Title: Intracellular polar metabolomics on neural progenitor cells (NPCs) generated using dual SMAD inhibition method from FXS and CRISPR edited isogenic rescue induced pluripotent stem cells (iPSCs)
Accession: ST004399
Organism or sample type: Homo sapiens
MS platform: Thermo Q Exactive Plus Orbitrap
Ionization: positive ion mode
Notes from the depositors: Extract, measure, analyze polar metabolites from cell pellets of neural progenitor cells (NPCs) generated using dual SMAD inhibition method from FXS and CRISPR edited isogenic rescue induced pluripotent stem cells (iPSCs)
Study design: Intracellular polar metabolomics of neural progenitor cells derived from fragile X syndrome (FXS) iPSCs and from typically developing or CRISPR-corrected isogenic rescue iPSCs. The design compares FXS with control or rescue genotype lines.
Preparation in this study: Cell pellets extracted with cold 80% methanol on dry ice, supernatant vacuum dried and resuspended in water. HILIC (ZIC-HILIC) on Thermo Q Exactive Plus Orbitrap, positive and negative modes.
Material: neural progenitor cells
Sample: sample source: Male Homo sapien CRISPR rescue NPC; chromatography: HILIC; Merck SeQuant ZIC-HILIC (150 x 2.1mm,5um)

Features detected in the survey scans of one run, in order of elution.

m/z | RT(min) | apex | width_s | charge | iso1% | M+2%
977.381 | 5.48 | 3.9e5 | 28 | - | - | -
210.196 | 5.48 | 3.6e5 | 34 | - | - | -
181.097 | 5.48 | 2.7e5 | 150 | - | - | -
533.124 | 5.48 | 2.1e5 | 11 | - | - | -
221.095 | 5.55 | 6.1e5 | 17 | - | - | -
409.211 | 5.55 | 3.7e5 | 31 | - | - | -
953.901 | 5.58 | 6.3e5 | 13 | - | - | -
451.196 | 5.58 | 4.6e5 | 18 | - | - | -
132.104 | 5.58 | 4.0e5 | 14 | - | - | -
143.118 | 5.58 | 2.5e5 | 15 | - | - | -
119.300 | 5.60 | 6.4e5 | 18 | - | - | -
79.478 | 5.60 | 5.3e5 | 14 | - | - | -
242.098 | 5.60 | 4.5e5 | 24 | - | - | -
84.045 | 5.60 | 3.2e5 | 31 | - | - | -
106.086 | 5.60 | 2.8e5 | 101 | - | - | -
81.976 | 5.60 | 2.4e5 | 16 | - | - | -
481.196 | 5.62 | 4.7e5 | 14 | - | - | -
74.060 | 5.62 | 2.4e5 | 17 | - | - | -
79.478 | 5.69 | 3.8e5 | 8 | - | - | -
237.091 | 5.72 | 3.6e5 | 28 | - | - | -
152.056 | 5.72 | 3.4e5 | 11 | - | - | -
317.083 | 5.72 | 2.6e5 | 13 | - | - | -
533.124 | 5.72 | 2.1e5 | 14 | - | - | -
734.275 | 5.74 | 4.2e5 | 10 | - | - | -
286.159 | 5.74 | 3.1e5 | 13 | - | - | -
506.202 | 5.76 | 4.1e5 | 18 | - | - | -
102.055 | 5.76 | 2.8e5 | 17 | - | - | -
144.102 | 5.76 | 2.2e5 | 37 | - | - | -
185.092 | 5.76 | 1.6e5 | 79 | - | - | -
517.156 | 5.79 | 6.4e5 | 11 | - | - | -
443.195 | 5.79 | 4.6e5 | 16 | - | - | -
607.238 | 5.79 | 3.0e5 | 6 | - | - | -
537.142 | 5.79 | 2.0e5 | 9 | - | - | -
91.054 | 5.79 | 1.9e5 | 6 | - | - | -
836.375 | 5.79 | 1.5e5 | 7 | - | - | -
81.920 | 5.81 | 2.2e5 | 7 | - | - | -
775.239 | 5.81 | 2.1e5 | 13 | - | - | -
91.029 | 5.81 | 1.8e5 | 50 | - | - | -
134.117 | 5.81 | 1.4e5 | 26 | - | - | -
284.171 | 5.81 | 1.3e5 | 10 | - | - | -
130.050 | 5.83 | 5.6e5 | 18 | - | - | -
342.169 | 5.83 | 2.8e5 | 34 | - | - | -
734.777 | 5.83 | 2.4e5 | 8 | - | - | -
126.103 | 5.86 | 6.7e5 | 9 | - | - | -
91.055 | 5.86 | 2.4e5 | 44 | - | - | -
172.060 | 5.86 | 2.1e5 | 13 | - | - | -
396.227 | 5.86 | 2.0e5 | 13 | - | - | -
374.160 | 5.86 | 1.9e5 | 18 | - | - | -
118.082 | 5.86 | 1.8e5 | 17 | - | - | -
222.112 | 5.86 | 1.6e5 | 77 | - | - | -
146.060 | 5.86 | 1.3e5 | 10 | - | - | -
352.164 | 5.86 | 1.0e5 | 11 | - | - | -
248.149 | 5.88 | 6.7e5 | 16 | - | - | -
189.087 | 5.88 | 5.0e5 | 17 | - | - | -
263.083 | 5.88 | 4.4e5 | 41 | - | - | -
299.043 | 5.88 | 4.1e5 | 14 | - | - | -
759.265 | 5.88 | 3.5e5 | 14 | - | - | -
382.211 | 5.88 | 3.4e5 | 13 | - | - | -
315.017 | 5.88 | 3.2e5 | 17 | - | - | -
203.139 | 5.88 | 3.1e5 | 17 | - | - | -
601.334 | 5.88 | 3.0e5 | 20 | 1 | 41 | -
153.102 | 5.88 | 2.8e5 | 53 | - | - | -
391.233 | 5.88 | 2.3e5 | 13 | - | - | -
255.100 | 5.88 | 2.3e5 | 20 | - | - | -
126.074 | 5.88 | 1.6e5 | 74 | - | - | -
194.093 | 5.88 | 1.6e5 | 52 | - | - | -
191.081 | 5.88 | 1.5e5 | 63 | - | - | -
176.037 | 5.88 | 1.5e5 | 39 | - | - | -
159.091 | 5.88 | 8.6e4 | 11 | - | - | -
119.060 | 5.88 | 7.4e4 | 9 | - | - | -
157.133 | 5.91 | 3.8e5 | 100 | - | - | -
710.273 | 5.91 | 2.7e5 | 10 | - | - | -
472.175 | 5.91 | 2.7e5 | 19 | - | - | -
173.128 | 5.91 | 2.5e5 | 37 | - | - | -
126.066 | 5.91 | 2.5e5 | 16 | - | - | -
521.169 | 5.91 | 1.7e5 | 17 | - | - | -
184.060 | 5.91 | 1.6e5 | 17 | - | - | -
120.081 | 5.91 | 1.5e5 | 30 | - | - | -
164.092 | 5.91 | 1.5e5 | 20 | - | - | -
595.347 | 5.91 | 1.2e5 | 6 | - | - | -
172.097 | 5.91 | 8.4e4 | 47 | - | - | -
161.092 | 5.91 | 7.8e4 | 16 | - | - | -
211.069 | 5.93 | 1.1e5 | 11 | - | - | -
87.056 | 5.93 | 8.1e4 | 50 | - | - | -
186.123 | 5.95 | 4.7e5 | 194 | - | - | -
482.191 | 5.95 | 4.0e5 | 10 | - | - | -
453.209 | 5.95 | 1.0e5 | 14 | - | - | -
183.091 | 5.95 | 9.2e4 | 16 | - | - | -
222.116 | 5.95 | 8.3e4 | 17 | - | - | -
175.086 | 5.95 | 7.8e4 | 42 | - | - | -
139.050 | 5.98 | 4.8e5 | 19 | - | - | -
357.249 | 5.98 | 1.2e5 | 14 | - | - | -
148.060 | 5.98 | 1.1e5 | 13 | - | - | -
178.072 | 5.98 | 7.4e4 | 43 | - | - | -
359.239 | 5.98 | 6.3e4 | 6 | - | - | -
283.069 | 6.00 | 4.5e5 | 17 | - | - | -
504.173 | 6.00 | 2.6e5 | 10 | - | - | -
106.050 | 6.00 | 1.1e5 | 14 | - | - | -
227.064 | 6.00 | 9.0e4 | 7 | - | - | -
170.096 | 6.00 | 8.3e4 | 46 | - | - | -
305.157 | 6.00 | 8.1e4 | 47 | - | - | -
72.045 | 6.00 | 6.4e4 | 21 | - | - | -
365.206 | 6.00 | 5.6e4 | 7 | - | - | -
328.196 | 6.00 | 4.8e4 | 10 | - | - | -
132.121 | 6.02 | 2.5e5 | 50 | - | - | -
223.074 | 6.02 | 1.2e5 | 50 | - | - | -
365.157 | 6.02 | 1.2e5 | 54 | - | - | -
140.071 | 6.02 | 9.6e4 | 70 | - | - | -
236.035 | 6.02 | 9.3e4 | 33 | - | - | -
205.082 | 6.02 | 9.0e4 | 13 | - | - | -
190.050 | 6.02 | 8.7e4 | 22 | - | - | -
169.076 | 6.02 | 8.4e4 | 13 | - | - | -
116.143 | 6.02 | 7.7e4 | 29 | - | - | -
220.040 | 6.02 | 7.3e4 | 59 | - | - | -
103.123 | 6.02 | 7.0e4 | 7 | - | - | -
260.053 | 6.02 | 6.8e4 | 10 | - | - | -
126.077 | 6.02 | 6.6e4 | 10 | - | - | -
196.108 | 6.02 | 6.3e4 | 20 | - | - | -
146.980 | 6.05 | 4.0e5 | 54 | - | - | -
138.055 | 6.05 | 3.0e5 | 22 | - | - | -
487.178 | 6.05 | 3.0e5 | 11 | - | - | -
204.086 | 6.05 | 2.9e5 | 42 | - | - | -
186.076 | 6.05 | 1.9e5 | 26 | - | - | -
192.024 | 6.05 | 1.0e5 | 14 | - | - | -
169.072 | 6.05 | 9.4e4 | 17 | - | - | -
127.039 | 6.05 | 6.7e4 | 23 | - | - | -
126.091 | 6.05 | 6.4e4 | 23 | - | - | -
172.116 | 6.07 | 2.8e5 | 76 | - | - | -
339.373 | 6.07 | 1.9e5 | 69 | - | - | -
141.066 | 6.07 | 1.8e5 | 81 | - | - | -
300.201 | 6.07 | 1.3e5 | 62 | - | - | -
222.097 | 6.07 | 1.1e5 | 14 | - | - | -
261.030 | 6.07 | 1.1e5 | 44 | - | - | -
144.138 | 6.07 | 9.9e4 | 52 | - | - | -
116.127 | 6.07 | 7.3e4 | 33 | - | - | -
249.144 | 6.07 | 7.1e4 | 29 | - | - | -
147.149 | 6.07 | 7.0e4 | 11 | - | - | -
174.102 | 6.07 | 6.7e4 | 19 | - | - | -
221.092 | 6.07 | 5.8e4 | 16 | - | - | -
282.048 | 6.10 | 4.4e5 | 14 | - | - | -
120.102 | 6.10 | 1.7e5 | 70 | - | - | -
140.126 | 6.10 | 1.0e5 | 46 | - | - | -
122.096 | 6.10 | 6.9e4 | 27 | - | - | -
85.076 | 6.12 | 3.3e5 | 52 | - | - | -
143.081 | 6.12 | 2.5e5 | 84 | - | - | -
155.118 | 6.12 | 2.4e5 | 73 | - | - | -
165.113 | 6.12 | 1.6e5 | 96 | - | - | -
248.170 | 6.12 | 6.1e4 | 14 | - | - | -
145.133 | 6.14 | 6.5e5 | 74 | - | - | -
109.076 | 6.14 | 4.3e5 | 54 | - | - | -
202.107 | 6.14 | 3.1e5 | 50 | - | - | -
169.097 | 6.14 | 2.8e5 | 54 | - | - | -
208.144 | 6.14 | 2.8e5 | 72 | - | - | -
220.118 | 6.14 | 1.6e5 | 27 | - | - | -
154.097 | 6.14 | 1.5e5 | 74 | - | - | -
153.066 | 6.14 | 1.3e5 | 69 | - | - | -
240.180 | 6.14 | 1.3e5 | 66 | - | - | -
180.113 | 6.14 | 1.2e5 | 73 | - | - | -
209.092 | 6.14 | 1.2e5 | 10 | - | - | -
142.050 | 6.14 | 1.2e5 | 49 | - | - | -
163.108 | 6.14 | 1.2e5 | 24 | - | - | -
167.093 | 6.14 | 1.1e5 | 54 | - | - | -
321.131 | 6.14 | 1.0e5 | 43 | - | - | -
196.116 | 6.14 | 9.6e4 | 13 | - | - | -
163.098 | 6.14 | 9.3e4 | 36 | - | - | -
180.088 | 6.14 | 8.6e4 | 63 | - | - | -
160.061 | 6.14 | 7.7e4 | 10 | - | - | -
154.053 | 6.14 | 7.7e4 | 23 | - | - | -
138.091 | 6.14 | 6.9e4 | 22 | - | - | -
211.144 | 6.14 | 6.4e4 | 11 | - | - | -
160.901 | 6.14 | 6.2e4 | 22 | - | - | -
155.137 | 6.14 | 6.0e4 | 20 | - | - | -
245.149 | 6.14 | 5.5e4 | 19 | - | - | -
237.123 | 6.14 | 5.1e4 | 13 | - | - | -
150.077 | 6.17 | 4.4e5 | 44 | - | - | -
165.102 | 6.17 | 3.1e5 | 72 | - | - | -
201.123 | 6.17 | 2.6e5 | 73 | - | - | -
157.061 | 6.17 | 2.5e5 | 17 | - | - | -
111.055 | 6.17 | 2.5e5 | 52 | - | - | -
99.092 | 6.17 | 2.3e5 | 50 | - | - | -
137.071 | 6.17 | 2.0e5 | 79 | - | - | -
232.040 | 6.17 | 1.8e5 | 62 | - | - | -
163.086 | 6.17 | 1.3e5 | 110 | - | - | -
143.154 | 6.17 | 1.3e5 | 70 | - | - | -
261.131 | 6.17 | 1.0e5 | 30 | - | - | -
217.104 | 6.17 | 9.1e4 | 24 | - | - | -
146.117 | 6.17 | 6.9e4 | 26 | - | - | -
230.102 | 6.17 | 6.6e4 | 17 | - | - | -
119.060 | 6.17 | 6.4e4 | 32 | - | - | -
122.086 | 6.17 | 6.2e4 | 7 | - | - | -
265.111 | 6.17 | 5.9e4 | 23 | - | - | -
210.133 | 6.17 | 5.0e4 | 14 | - | - | -
227.139 | 6.17 | 4.7e4 | 7 | - | - | -
98.097 | 6.19 | 2.0e5 | 174 | - | - | -
227.113 | 6.19 | 9.0e4 | 26 | - | - | -
89.060 | 6.19 | 6.0e4 | 7 | - | - | -
214.126 | 6.22 | 8.3e4 | 20 | - | - | -
223.107 | 6.22 | 7.2e4 | 33 | - | - | -
122.077 | 6.22 | 6.2e4 | 16 | - | - | -
212.212 | 6.22 | 5.9e4 | 13 | - | - | -
